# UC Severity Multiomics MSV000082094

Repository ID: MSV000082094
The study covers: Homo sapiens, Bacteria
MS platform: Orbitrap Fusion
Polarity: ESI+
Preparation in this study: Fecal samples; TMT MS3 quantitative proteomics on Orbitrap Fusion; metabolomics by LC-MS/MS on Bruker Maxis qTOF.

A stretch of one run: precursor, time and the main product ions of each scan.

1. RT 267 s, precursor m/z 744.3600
mz <- c(180.101, 181.104, 303.169, 304.171, 317.113, 442.196, 444.210)
I <- c(100, 13, 91, 10, 14, 8, 6)

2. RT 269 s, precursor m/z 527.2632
mz <- c(120.082, 121.068, 130.065, 131.069, 139.115, 149.054, 164.081, 166.094, 175.111, 180.101, 229.158, 255.210, 263.113, 268.102, 273.120, 274.126, 275.135, 303.174, 332.143, 353.170, 355.167, 491.272)
I <- c(6, 7, 71, 10, 6, 6, 8, 7, 7, 10, 7, 8, 6, 12, 100, 34, 6, 7, 7, 6, 7, 7)

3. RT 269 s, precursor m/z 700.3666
mz <- c(124.074, 141.131, 180.100, 181.110, 182.099, 200.104, 212.077, 273.118, 303.167, 304.180, 317.110, 327.157, 398.226, 430.336)
I <- c(4, 5, 100, 10, 5, 6, 5, 21, 36, 9, 8, 5, 6, 6)

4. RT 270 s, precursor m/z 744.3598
mz <- c(180.100, 181.103, 303.168, 304.170, 317.110, 442.195)
I <- c(100, 13, 72, 18, 14, 8)

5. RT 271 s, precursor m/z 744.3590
mz <- c(180.102, 181.104, 303.169, 304.172, 317.113, 442.199)
I <- c(100, 7, 60, 13, 19, 8)

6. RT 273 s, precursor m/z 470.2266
mz <- c(123.046, 147.040, 148.049, 149.021, 153.019, 166.051, 180.100, 231.067, 317.146, 345.142, 346.144, 347.143)
I <- c(5, 8, 7, 5, 15, 4, 11, 5, 7, 100, 18, 5)

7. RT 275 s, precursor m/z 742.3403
mz <- c(180.102, 181.102, 301.154, 302.158, 303.170, 305.108, 317.109, 442.188, 465.216, 466.225, 467.240, 494.191, 617.267, 618.261)
I <- c(100, 9, 16, 5, 40, 4, 16, 7, 6, 4, 5, 17, 6, 5)

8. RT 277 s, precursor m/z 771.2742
mz <- c(121.029, 169.042, 181.100, 192.096, 235.104, 303.167, 319.144, 325.096, 328.074, 330.092, 331.096, 351.081, 358.091, 359.101, 419.110, 428.243, 453.164, 454.168, 648.207, 649.205, 753.272, 771.269)
I <- c(13, 8, 8, 10, 14, 8, 8, 9, 12, 67, 15, 15, 10, 8, 8, 9, 27, 34, 73, 35, 11, 100)

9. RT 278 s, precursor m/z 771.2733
mz <- c(121.028, 166.088, 209.126, 210.132, 211.141, 235.107, 236.106, 303.107, 325.098, 326.110, 328.080, 330.096, 331.099, 351.088, 358.090, 453.162, 507.154, 630.201, 647.194, 648.202, 649.215, 771.271)
I <- c(24, 11, 25, 10, 8, 27, 9, 8, 12, 12, 17, 67, 16, 14, 15, 18, 10, 13, 14, 100, 24, 66)

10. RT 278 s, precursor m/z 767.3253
mz <- c(121.032, 180.103, 183.110, 209.127, 210.132, 227.099, 235.107, 236.111, 279.096, 303.164, 325.100, 326.105, 328.074, 330.098, 351.080, 352.082, 453.159, 559.208, 647.202, 648.203, 666.214, 767.328)
I <- c(15, 10, 8, 61, 8, 7, 100, 9, 6, 7, 47, 19, 9, 23, 37, 30, 15, 21, 8, 7, 7, 7)

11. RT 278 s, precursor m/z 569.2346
mz <- c(120.085, 130.066, 136.080, 164.120, 180.101, 245.086, 279.073, 280.078, 281.087, 299.099, 309.088, 317.111, 327.097, 412.321, 427.156, 428.159, 444.154, 445.159, 446.162, 551.235, 567.322, 569.237)
I <- c(8, 10, 10, 7, 12, 7, 19, 13, 7, 7, 8, 13, 19, 14, 34, 8, 19, 100, 22, 16, 7, 34)

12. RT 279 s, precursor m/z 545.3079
mz <- c(109.094, 116.074, 123.083, 143.082, 161.085, 180.097, 209.085, 264.181, 271.139, 289.160, 295.150, 297.152, 298.167, 364.121, 377.195, 386.215, 406.202, 420.224, 421.229, 422.232, 423.248, 545.307)
I <- c(8, 11, 12, 9, 7, 14, 10, 7, 31, 8, 9, 39, 28, 8, 9, 7, 18, 27, 100, 42, 17, 8)

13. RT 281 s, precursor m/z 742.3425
mz <- c(148.076, 180.101, 273.160, 291.168, 303.174, 327.100, 408.190, 452.177, 453.177, 454.195, 465.213, 494.192, 495.196, 496.199, 545.236, 547.256, 617.253, 618.260, 619.268, 620.290, 724.327, 742.340)
I <- c(8, 24, 50, 13, 10, 18, 9, 27, 10, 12, 8, 83, 52, 15, 12, 23, 18, 19, 17, 20, 9, 100)

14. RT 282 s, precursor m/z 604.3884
mz <- c(85.032, 89.063, 125.059, 129.091, 133.085, 134.101, 136.079, 138.093, 180.101, 182.082, 203.103, 286.058, 287.135, 289.148, 299.099, 303.169, 325.200, 331.154, 331.200, 357.177, 464.218, 490.174)
I <- c(8, 7, 7, 100, 6, 8, 13, 7, 79, 10, 7, 6, 8, 7, 7, 8, 7, 9, 7, 14, 9, 7)

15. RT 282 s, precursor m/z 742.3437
mz <- c(148.076, 180.101, 273.158, 275.172, 291.168, 301.155, 327.095, 452.181, 453.184, 454.192, 494.191, 495.195, 496.205, 545.237, 547.250, 617.265, 618.263, 619.264, 620.283, 724.339, 726.350, 742.344)
I <- c(6, 7, 16, 4, 4, 9, 9, 26, 7, 7, 52, 30, 4, 6, 8, 10, 11, 4, 5, 4, 3, 100)

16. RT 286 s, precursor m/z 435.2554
mz <- c(95.047, 141.014, 151.124, 152.125, 164.074, 179.116, 180.101, 197.131, 207.110, 208.113, 218.087, 223.105, 242.046, 255.175, 292.200, 343.162, 414.332, 415.331)
I <- c(4, 4, 21, 8, 4, 19, 6, 9, 100, 9, 5, 5, 6, 4, 6, 5, 8, 8)

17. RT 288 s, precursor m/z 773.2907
mz <- c(166.084, 291.168, 303.170, 330.098, 465.119, 648.204, 649.207, 650.207, 771.273, 773.284)
I <- c(15, 9, 8, 14, 6, 100, 27, 10, 16, 8)

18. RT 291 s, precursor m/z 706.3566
mz <- c(163.060, 164.104, 180.099, 237.129, 301.147, 325.149, 336.252, 351.196, 400.207, 431.187, 448.344, 458.203, 459.213, 460.214, 582.273, 583.287, 584.292, 610.151, 652.235, 691.229, 704.390, 706.351)
I <- c(5, 5, 9, 5, 6, 7, 5, 5, 5, 6, 5, 100, 33, 6, 14, 7, 6, 5, 5, 7, 5, 59)

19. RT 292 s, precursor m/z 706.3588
mz <- c(130.069, 180.103, 185.157, 223.089, 243.142, 257.144, 288.122, 299.144, 303.175, 304.177, 305.186, 310.069, 343.160, 407.201, 458.207, 459.215, 460.195, 460.231, 582.279, 584.293, 703.383, 706.366)
I <- c(5, 6, 5, 6, 5, 5, 7, 9, 7, 5, 7, 4, 6, 5, 100, 33, 5, 6, 11, 5, 5, 80)

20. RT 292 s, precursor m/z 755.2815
mz <- c(120.085, 137.135, 166.090, 179.092, 215.136, 226.147, 299.121, 303.165, 328.082, 330.093, 331.094, 332.108, 332.186, 358.093, 393.140, 437.092, 453.159, 453.200, 631.117, 632.201, 737.258, 755.280)
I <- c(15, 7, 13, 8, 7, 7, 9, 11, 15, 47, 14, 7, 8, 11, 9, 7, 30, 8, 7, 17, 14, 100)

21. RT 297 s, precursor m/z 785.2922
mz <- c(135.079, 180.099, 261.068, 301.153, 303.168, 318.175, 329.082, 330.097, 331.093, 358.087, 359.103, 427.183, 448.144, 453.161, 479.145, 493.209, 660.210, 661.211, 662.222, 663.223, 772.272, 785.287)
I <- c(7, 10, 8, 9, 19, 9, 8, 68, 8, 18, 12, 8, 7, 27, 11, 8, 13, 19, 100, 43, 9, 86)

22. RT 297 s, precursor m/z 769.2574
mz <- c(166.083, 181.107, 328.083, 329.085, 330.093, 331.090, 358.086, 359.088, 427.190, 453.159, 454.165, 455.167, 466.155, 478.118, 480.127, 481.121, 482.124, 645.184, 646.188, 647.191, 767.267, 769.252)
I <- c(8, 6, 16, 7, 74, 8, 20, 6, 12, 52, 9, 7, 6, 6, 11, 7, 6, 15, 15, 8, 7, 100)

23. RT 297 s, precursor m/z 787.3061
mz <- c(166.086, 180.103, 230.078, 291.164, 303.166, 328.080, 329.093, 330.096, 331.096, 358.096, 427.171, 451.147, 461.120, 497.137, 660.185, 660.222, 661.218, 662.218, 663.220, 664.222, 785.300, 787.313)
I <- c(11, 8, 9, 6, 9, 9, 6, 25, 8, 6, 6, 7, 10, 8, 6, 9, 13, 100, 35, 14, 26, 14)

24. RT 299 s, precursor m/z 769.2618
mz <- c(166.087, 180.104, 303.108, 328.079, 329.090, 330.096, 331.100, 358.087, 427.182, 453.165, 454.166, 480.130, 481.136, 614.167, 628.190, 644.219, 645.184, 646.190, 647.180, 648.206, 767.287, 769.256)
I <- c(7, 7, 9, 44, 11, 88, 24, 16, 9, 50, 29, 9, 8, 13, 6, 6, 24, 18, 7, 7, 7, 100)

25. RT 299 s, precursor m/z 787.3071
mz <- c(156.108, 180.099, 291.167, 299.143, 330.097, 331.103, 454.154, 455.175, 479.118, 567.153, 629.296, 660.199, 661.209, 662.158, 662.225, 663.228, 664.228, 783.306, 784.290, 785.295)
I <- c(4, 12, 11, 5, 15, 7, 5, 5, 4, 4, 4, 8, 9, 5, 100, 43, 11, 4, 5, 11)

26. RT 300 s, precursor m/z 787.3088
mz <- c(166.084, 303.172, 330.099, 461.127, 660.207, 661.209, 662.224, 663.226, 664.232)
I <- c(4, 9, 10, 5, 14, 6, 100, 37, 14)

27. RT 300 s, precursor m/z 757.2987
mz <- c(180.096, 192.095, 230.080, 268.197, 291.169, 328.082, 330.091, 331.091, 344.172, 358.084, 359.094, 428.249, 453.162, 455.174, 466.227, 466.244, 630.205, 631.201, 632.213, 633.218, 634.225, 755.290)
I <- c(10, 10, 7, 6, 15, 13, 49, 7, 7, 7, 9, 8, 10, 8, 10, 11, 8, 11, 100, 36, 7, 35)

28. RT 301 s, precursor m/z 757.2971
mz <- c(153.023, 166.086, 229.135, 245.117, 249.199, 291.168, 292.192, 303.158, 329.095, 330.095, 401.220, 427.177, 431.111, 508.240, 552.297, 614.207, 614.797, 632.207, 633.215, 634.231, 755.248, 755.295)
I <- c(5, 17, 5, 5, 7, 8, 5, 5, 8, 21, 5, 5, 9, 6, 5, 6, 5, 100, 37, 6, 4, 5)

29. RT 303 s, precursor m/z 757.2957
mz <- c(162.062, 166.087, 180.106, 181.100, 242.103, 298.127, 301.154, 303.170, 309.208, 330.093, 337.095, 378.123, 431.111, 456.173, 467.121, 476.142, 612.011, 632.208, 633.211, 634.228, 755.281, 757.290)
I <- c(7, 13, 5, 9, 6, 5, 6, 12, 5, 7, 6, 6, 14, 5, 6, 6, 6, 100, 31, 14, 6, 17)

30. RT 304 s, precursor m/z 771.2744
mz <- c(166.085, 180.102, 291.170, 303.167, 328.080, 329.086, 330.093, 331.091, 453.165, 454.162, 481.144, 645.171, 646.188, 647.190, 648.202, 769.260, 771.268)
I <- c(7, 7, 8, 6, 9, 6, 39, 5, 15, 5, 4, 5, 100, 40, 13, 24, 6)
